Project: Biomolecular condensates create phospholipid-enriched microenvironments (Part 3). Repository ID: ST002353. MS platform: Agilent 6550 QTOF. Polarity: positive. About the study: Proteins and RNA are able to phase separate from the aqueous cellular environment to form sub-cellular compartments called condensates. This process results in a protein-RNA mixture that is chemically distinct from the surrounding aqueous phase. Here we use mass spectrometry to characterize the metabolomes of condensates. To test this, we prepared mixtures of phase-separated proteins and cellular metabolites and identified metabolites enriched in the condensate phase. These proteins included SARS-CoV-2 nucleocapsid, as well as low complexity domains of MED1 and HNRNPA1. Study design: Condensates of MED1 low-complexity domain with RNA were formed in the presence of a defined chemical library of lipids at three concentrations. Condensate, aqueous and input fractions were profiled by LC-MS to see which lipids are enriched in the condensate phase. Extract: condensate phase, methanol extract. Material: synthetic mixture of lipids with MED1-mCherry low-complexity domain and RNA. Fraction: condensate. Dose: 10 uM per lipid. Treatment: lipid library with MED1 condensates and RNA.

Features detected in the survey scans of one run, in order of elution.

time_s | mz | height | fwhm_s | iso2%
743 | 332.243 | 1.1e4 | 4 | -
745 | 213.158 | 1.2e4 | 6 | -
747 | 702.439 | 1.2e4 | 12 | -
749 | 461.359 | 1.5e4 | 143 | -
752 | 420.332 | 1.1e4 | 94 | -
752 | 185.141 | 1.1e4 | 10 | -
754 | 255.232 | 8.7e3 | 5 | -
760 | 724.452 | 9.5e3 | 6 | -
760 | 901.237 | 8.8e3 | 17 | -
764 | 279.206 | 1.7e4 | 132 | -
764 | 252.241 | 1.2e4 | 99 | -
765 | 157.108 | 1.1e4 | 6 | -
769 | 318.228 | 1.1e4 | 6 | -
771 | 171.125 | 1.5e4 | 9 | -
777 | 60.044 | 1.5e4 | 151 | -
777 | 922.010 | 1.0e4 | 87 | -
778 | 263.236 | 1.3e4 | 135 | -
782 | 138.091 | 1.4e4 | 118 | -
785 | 314.137 | 3.1e4 | 11 | -
786 | 209.190 | 1.1e4 | 74 | -
793 | 269.139 | 1.0e4 | 10 | -
799 | 209.154 | 1.1e4 | 57 | -
802 | 190.091 | 1.0e4 | 47 | -
812 | 209.153 | 1.2e4 | 8 | -
819 | 309.206 | 1.4e4 | 61 | -
822 | 233.114 | 1.3e4 | 145 | -
823 | 203.105 | 2.4e4 | 353 | -
824 | 236.096 | 1.3e4 | 85 | -
846 | 420.332 | 1.1e4 | 12 | -
849 | 449.147 | 2.6e4 | 20 | -
849 | 481.302 | 1.1e4 | 12 | -
850 | 449.277 | 1.6e4 | 16 | -
851 | 112.086 | 3.6e4 | 19 | -
851 | 450.307 | 3.3e4 | 19 | -
851 | 252.241 | 1.2e4 | 20 | -
852 | 365.255 | 3.8e4 | 21 | -
853 | 279.160 | 1.7e4 | 211 | -
853 | 209.153 | 1.2e4 | 19 | -
853 | 83.059 | 1.1e4 | 11 | -
854 | 42.032 | 2.6e4 | 20 | -
